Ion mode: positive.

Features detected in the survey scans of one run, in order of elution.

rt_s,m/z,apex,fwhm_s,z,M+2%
907,550.519,3.5e1,5,-,-
907,594.591,3.3e1,9,-,-
907,927.224,1.7e1,7,-,-
907,484.482,1.4e1,3,-,-
908,186.977,5.1e1,4,-,-
908,244.887,2.0e1,4,-,-
908,684.139,1.5e1,3,-,-
908,291.268,5.1e1,3,1,-
908,165.992,4.1e1,15,-,-
908,536.519,3.1e1,4,-,-
908,156.990,2.7e1,6,-,-
908,592.586,2.7e1,8,-,-
908,541.549,1.8e1,6,-,-
908,182.190,1.5e1,3,-,-
909,145.955,5.2e1,19,-,-
909,508.267,3.5e1,6,-,-
909,563.517,1.6e1,3,-,-
909,103.959,1.5e1,13,-,-
909,619.617,1.4e1,4,-,-
909,102.127,1.2e1,6,-,-
909,165.994,4.5e1,7,-,-
909,578.554,3.2e1,6,-,-
909,596.607,2.6e1,5,-,-
909,650.661,2.5e1,11,-,-
909,733.446,1.2e1,2,-,-
910,523.489,1.7e1,4,-,-
910,529.248,1.3e1,6,-,-
910,622.630,3.1e1,7,-,-
911,115.966,6.2e1,43,-,-
911,467.272,4.7e1,7,-,-
911,114.014,2.7e1,19,-,-
911,537.513,1.9e1,6,-,-
911,478.430,1.0e1,5,-,-
911,562.527,3.4e1,10,-,-
911,540.531,3.1e1,5,-,-
911,632.590,2.5e1,8,-,-
911,556.586,1.5e1,3,-,-
912,284.912,4.6e1,10,-,-
912,101.010,3.6e1,20,-,-
912,544.472,2.5e1,5,-,-
912,583.593,1.4e1,6,-,-
912,550.530,3.8e1,4,-,-
912,110.018,3.1e1,30,-,-
912,636.636,2.9e1,3,-,-
912,244.883,2.5e1,5,-,-
912,518.471,2.4e1,8,-,-
912,616.587,1.8e1,4,-,-
912,616.430,1.7e1,5,-,-
912,137.971,1.5e1,4,-,-
912,641.128,1.5e1,5,-,-
913,144.983,6.0e1,14,-,-
913,223.993,4.1e1,5,-,-
913,113.965,2.4e1,15,-,-
913,381.205,2.3e1,4,-,-
913,167.990,1.9e1,3,-,-
913,100.012,6.4e1,40,-,-
913,114.017,3.1e1,23,-,-
913,494.813,2.8e1,6,-,-
913,553.542,2.3e1,10,-,-
913,532.479,2.0e1,6,-,-
913,628.583,1.7e1,6,-,-
913,484.473,1.1e1,5,-,-
914,453.777,3.9e1,4,-,-
914,100.959,2.7e1,15,-,-
914,520.488,2.7e1,5,-,-
914,314.279,3.8e1,7,-,-
914,522.498,3.7e1,4,-,-
914,485.288,3.1e1,7,-,-
914,182.190,1.9e1,5,-,-
914,509.484,1.7e1,6,-,-
914,483.476,1.3e1,5,-,-
914,561.509,1.3e1,7,-,-
915,596.600,3.1e1,4,-,-
915,592.572,3.0e1,4,-,-
915,567.558,2.2e1,9,-,-
915,563.528,1.8e1,4,-,-
915,470.463,1.7e1,8,-,-
915,615.549,1.5e1,4,-,-
915,447.248,2.4e1,7,-,-
915,598.496,2.3e1,5,-,-
915,621.619,1.9e1,3,-,-
915,549.502,1.8e1,6,-,-
915,113.514,1.8e1,9,-,-
915,686.652,1.4e1,7,-,-
916,186.981,6.5e1,6,-,-
916,245.880,4.5e1,9,-,-
916,142.992,3.8e1,14,-,-
916,526.527,3.7e1,6,-,-
916,594.584,3.3e1,9,-,-
916,146.979,2.7e1,10,-,-
916,167.987,1.7e1,3,-,-
916,554.570,2.8e1,5,-,-
916,672.626,2.2e1,3,-,-
916,539.195,2.1e1,5,-,-
916,547.504,1.6e1,6,-,-
916,514.528,1.6e1,6,-,-
916,111.278,1.6e1,13,-,-
917,591.262,5.6e1,5,-,-
917,576.553,3.4e1,4,-,-
917,608.607,3.2e1,5,-,-
917,125.973,1.1e1,5,-,-
917,649.629,2.2e1,10,-,-
917,633.609,1.8e1,7,-,-
917,830.490,1.3e1,5,-,-
918,618.597,3.4e1,11,-,-
918,927.235,1.7e1,9,-,-
918,615.409,1.7e1,3,-,-
919,589.239,5.1e1,6,-,-
919,223.987,4.7e1,4,-,-
919,592.578,3.9e1,3,-,-
919,526.534,3.7e1,2,-,-
919,578.569,3.3e1,13,-,-
919,117.962,3.0e1,28,-,-
919,579.564,2.7e1,5,-,-
919,662.650,2.7e1,4,-,-
919,509.497,1.7e1,3,-,-
919,241.892,1.7e1,5,-,-
919,688.652,1.6e1,5,-,-
919,685.618,1.0e1,4,-,-
919,564.541,5.2e1,6,-,-
919,550.530,4.1e1,6,-,-
919,510.494,4.0e1,6,-,-
919,101.011,3.1e1,5,-,-
919,635.618,1.9e1,5,-,-
919,651.641,1.6e1,5,-,-
919,600.541,1.5e1,6,-,-
920,182.963,6.7e1,32,-,-
920,552.547,3.8e1,8,-,-
920,138.978,3.4e1,15,-,-
920,630.582,2.5e1,5,-,-
920,505.250,2.4e1,5,-,-
920,608.614,4.4e1,3,1,-
920,584.481,3.7e1,6,-,-
920,562.529,3.4e1,6,-,-
920,146.982,2.9e1,10,-,-
920,583.204,2.5e1,4,-,-
920,156.993,2.3e1,8,-,-
920,494.807,1.8e1,4,-,-
921,590.556,4.0e1,6,1,-
921,554.177,3.4e1,5,-,-
921,928.238,1.3e1,7,-,-
921,639.161,1.3e1,6,-,-
921,423.311,6.1e1,4,-,-
921,441.320,5.4e1,4,-,-
921,538.529,4.3e1,16,-,-
921,536.512,4.2e1,9,-,-
921,101.010,3.2e1,22,-,-
921,496.473,2.8e1,6,-,-
921,652.638,1.8e1,4,-,-
922,576.541,3.7e1,5,-,-
922,535.510,1.8e1,6,-,-
922,676.654,2.9e1,4,-,-
922,660.615,2.7e1,4,-,-
922,523.488,1.6e1,6,-,-
922,672.623,1.5e1,4,-,-
922,615.554,1.4e1,4,-,-
923,561.496,2.0e1,6,-,-
923,165.992,4.2e1,9,-,-
923,632.598,2.9e1,4,-,-
923,183.964,1.4e1,3,-,-
923,380.320,1.2e1,4,-,-
924,508.481,3.4e1,25,-,-
924,598.627,2.2e1,5,-,-
924,619.599,2.1e1,10,-,-
924,314.271,1.6e1,4,-,-
924,566.553,5.0e1,6,-,-
924,592.581,4.4e1,3,-,-
924,524.515,4.2e1,17,-,-
924,512.503,3.5e1,6,-,-
924,453.786,3.4e1,3,-,-
924,546.499,3.1e1,12,-,-
924,549.524,2.5e1,6,-,-
924,692.646,2.4e1,4,-,-
924,286.909,2.1e1,10,-,-
924,518.482,1.9e1,6,-,-
924,125.971,1.0e1,7,-,-
925,564.550,5.2e1,6,-,-
925,580.566,4.8e1,6,-,-
925,101.509,4.2e1,21,-,-
925,385.294,1.8e1,9,-,-
925,256.919,1.6e1,5,-,-
925,570.474,1.4e1,6,-,-
925,335.285,1.2e1,5,-,-
925,105.956,1.1e1,16,-,-
925,624.630,3.8e1,3,-,-
925,680.683,2.2e1,7,-,-
925,102.093,1.4e1,3,-,-
925,102.508,1.2e1,5,-,-
926,223.992,4.8e1,10,-,-
926,536.520,4.5e1,7,-,-
926,338.336,3.7e1,3,-,-
926,142.987,3.2e1,5,-,-
926,542.570,2.1e1,7,-,-
926,544.480,1.9e1,7,-,-
926,167.984,1.8e1,3,-,-
926,466.423,1.6e1,5,-,-
926,526.520,4.7e1,11,-,-
926,648.630,3.4e1,3,-,-
926,588.536,3.2e1,6,-,-
926,494.464,2.4e1,5,-,-
926,659.607,1.3e1,3,-,-
927,548.506,4.4e1,4,-,-
927,562.517,4.1e1,6,-,-
927,565.552,3.7e1,6,-,-
927,520.483,3.4e1,4,-,-
927,457.333,2.6e1,4,-,-
927,623.616,2.3e1,7,-,-
927,575.533,1.7e1,5,-,-
927,597.631,1.4e1,3,-,-
927,335.310,5.8e1,4,-,-
927,554.559,4.8e1,5,-,-
927,317.283,4.7e1,4,-,-
927,660.627,2.7e1,6,-,-
927,369.297,2.4e1,4,-,-
927,691.683,1.5e1,5,-,-
927,454.434,1.2e1,4,-,-
928,628.564,3.3e1,13,1,-
928,100.963,2.3e1,8,-,-
928,649.638,2.1e1,6,-,-
928,286.913,1.6e1,4,-,-
928,125.972,1.0e1,3,-,-
929,650.652,3.7e1,5,-,-
929,542.552,2.0e1,4,-,-
929,675.675,1.5e1,6,-,-
929,185.988,1.1e1,4,-,-
929,568.576,3.8e1,12,-,-
929,560.513,3.5e1,8,-,-
929,551.526,3.3e1,14,-,-
929,138.982,2.8e1,5,-,-
929,539.534,2.6e1,8,-,-
929,286.904,1.9e1,4,-,-
929,117.965,1.6e1,4,-,-
929,733.449,1.6e1,4,-,-
929,653.684,1.3e1,5,-,-
929,716.703,1.3e1,6,-,-
930,632.611,4.1e1,11,-,-
930,684.636,2.4e1,5,-,-
930,688.667,2.3e1,7,-,-
930,182.194,2.2e1,7,-,-
930,103.958,2.2e1,18,-,-
930,720.719,1.2e1,5,-,-
930,562.527,4.9e1,9,-,-
930,608.603,4.2e1,11,-,-
930,508.489,3.3e1,3,-,-
930,644.608,2.4e1,9,-,-
930,637.660,2.3e1,6,-,-
930,494.812,2.1e1,3,-,-
930,623.628,2.1e1,5,-,-
930,113.966,1.6e1,5,-,-
931,550.530,5.1e1,10,-,-
931,145.957,4.6e1,16,-,-
931,596.593,4.2e1,5,-,-
931,534.498,4.0e1,14,-,-
931,614.550,2.9e1,6,-,-
931,605.579,2.9e1,4,-,-
931,839.507,1.4e1,4,-,-
931,507.470,1.1e1,6,-,-
931,592.582,4.6e1,5,-,-
931,115.964,3.9e1,4,-,-
931,313.919,1.4e1,3,-,-
932,606.594,4.6e1,20,-,-
932,662.639,3.4e1,5,-,-
932,142.993,2.9e1,3,-,-
932,647.630,1.8e1,7,-,-
932,552.539,5.7e1,15,-,-
932,522.497,4.3e1,8,-,-
932,618.591,4.1e1,18,-,-
932,635.617,2.0e1,4,-,-
932,463.305,1.8e1,3,-,-
932,547.499,1.6e1,5,-,-
933,622.618,4.3e1,11,-,-
933,540.552,4.2e1,5,-,-
933,537.517,3.1e1,5,-,-
933,676.655,2.4e1,6,-,-
933,555.570,2.1e1,6,-,-
933,598.506,1.6e1,4,-,-
933,528.544,1.5e1,6,-,-
933,102.129,1.2e1,4,-,-
933,540.543,4.5e1,14,-,-
933,630.593,2.6e1,11,-,-
933,317.284,2.5e1,5,-,-
933,481.449,1.3e1,7,-,-
934,498.501,2.5e1,12,-,-
934,567.564,2.2e1,5,-,-
934,518.469,1.8e1,5,-,-
934,703.697,1.5e1,3,-,-
934,241.877,1.1e1,4,-,-
934,165.993,2.9e1,6,-,-
934,482.461,2.4e1,6,-,-
934,575.532,2.1e1,5,-,-
934,573.507,1.9e1,4,-,-
934,557.483,1.3e1,6,-,-
935,580.574,5.2e1,8,-,-
935,646.620,3.0e1,14,-,-
935,520.478,2.7e1,5,-,-
935,619.612,2.0e1,4,-,-
935,571.470,1.8e1,11,-,-
935,470.474,1.6e1,4,-,-
935,510.503,4.2e1,4,-,-
935,245.881,3.9e1,9,-,-
935,534.492,3.7e1,3,1,-
935,110.018,1.9e1,8,-,-
935,466.428,1.7e1,6,-,-
936,576.552,5.2e1,7,-,-
936,634.611,4.7e1,6,-,-
936,540.535,4.3e1,5,-,-
936,664.654,3.3e1,4,-,-
936,660.621,3.2e1,5,-,-
936,927.240,2.4e1,4,-,-
936,532.489,2.3e1,15,-,-
936,500.520,1.6e1,4,-,-
936,113.516,1.3e1,4,-,-
936,577.547,3.1e1,4,-,-
936,518.456,2.2e1,13,-,-
937,608.609,5.6e1,15,-,-
937,610.609,3.5e1,3,-,-
937,142.992,2.9e1,15,-,-
937,638.671,2.8e1,5,-,-
937,607.584,2.6e1,6,-,-
937,678.678,2.5e1,4,-,-
937,666.676,2.2e1,6,-,-
937,286.901,1.6e1,5,-,-
937,495.464,1.5e1,6,-,-
937,607.593,3.4e1,6,-,-
937,313.257,3.3e1,5,-,-
938,592.573,4.9e1,13,-,-
938,165.987,2.8e1,4,-,-
938,520.489,2.6e1,3,-,-
938,636.632,4.1e1,6,-,-
938,660.630,3.5e1,5,-,-
938,589.544,2.3e1,5,-,-
938,537.510,2.3e1,5,-,-
938,665.449,2.0e1,5,-,-
938,112.086,1.8e1,20,-,-
938,100.960,1.7e1,5,-,-
938,716.693,1.7e1,7,-,-
938,408.365,1.3e1,4,-,-
939,620.602,4.7e1,9,-,-
939,632.608,4.6e1,3,-,-
939,618.589,4.2e1,3,-,-
939,609.606,2.7e1,4,-,-
939,583.598,1.9e1,3,-,-
939,651.664,1.6e1,7,-,-
939,751.501,1.5e1,5,-,-
939,110.021,1.2e1,10,-,-
939,102.089,1.0e1,5,-,-
939,566.561,5.7e1,11,-,-
939,562.529,5.4e1,4,-,-
939,594.588,5.0e1,19,-,-
939,536.517,4.4e1,8,-,-
939,617.422,3.9e1,4,-,-
939,616.567,3.6e1,3,-,-
939,603.563,3.0e1,5,-,-
939,337.276,2.4e1,9,-,-
939,663.637,2.2e1,5,-,-
939,561.517,2.1e1,6,-,-
940,538.528,5.9e1,15,-,-
940,594.578,5.2e1,4,-,-
940,664.656,3.9e1,5,-,-
940,591.564,3.4e1,8,-,-
940,569.576,2.3e1,3,-,-
940,927.225,1.7e1,6,-,-
940,539.522,3.1e1,8,-,-
940,635.629,2.5e1,4,-,-
940,542.556,2.3e1,5,-,-
940,665.649,2.2e1,5,-,-
940,639.657,2.0e1,7,-,-
940,645.618,2.0e1,6,-,-
940,136.022,1.5e1,5,-,-
940,286.909,1.2e1,5,-,-
941,574.526,4.5e1,11,-,-
941,582.584,4.5e1,6,-,-
941,602.561,3.8e1,9,-,-
941,138.981,2.2e1,6,-,-
941,110.017,1.7e1,6,-,-
941,647.623,3.4e1,5,-,-
941,657.593,2.5e1,5,-,-
941,595.583,2.4e1,5,-,-
941,467.285,1.0e1,4,-,-
942,550.526,5.2e1,5,-,-
942,540.545,4.8e1,3,-,-
942,652.650,4.3e1,4,-,-
942,637.651,2.2e1,6,-,-
942,617.574,2.2e1,4,-,-
942,613.503,1.4e1,5,-,-
942,102.125,1.4e1,9,-,-
942,634.611,4.9e1,11,-,-
942,165.990,3.1e1,4,-,-
942,146.982,3.0e1,8,-,-
942,533.481,2.0e1,9,-,-
942,663.473,1.9e1,6,-,-
942,470.472,1.7e1,9,-,-
943,688.665,3.1e1,7,-,-
943,651.654,2.3e1,3,-,-
943,624.629,5.2e1,9,-,-
943,223.990,4.1e1,3,-,-
943,517.438,1.3e1,5,-,-
944,165.994,2.5e1,6,-,-
944,583.598,1.9e1,3,-,-
944,540.539,5.0e1,8,-,-
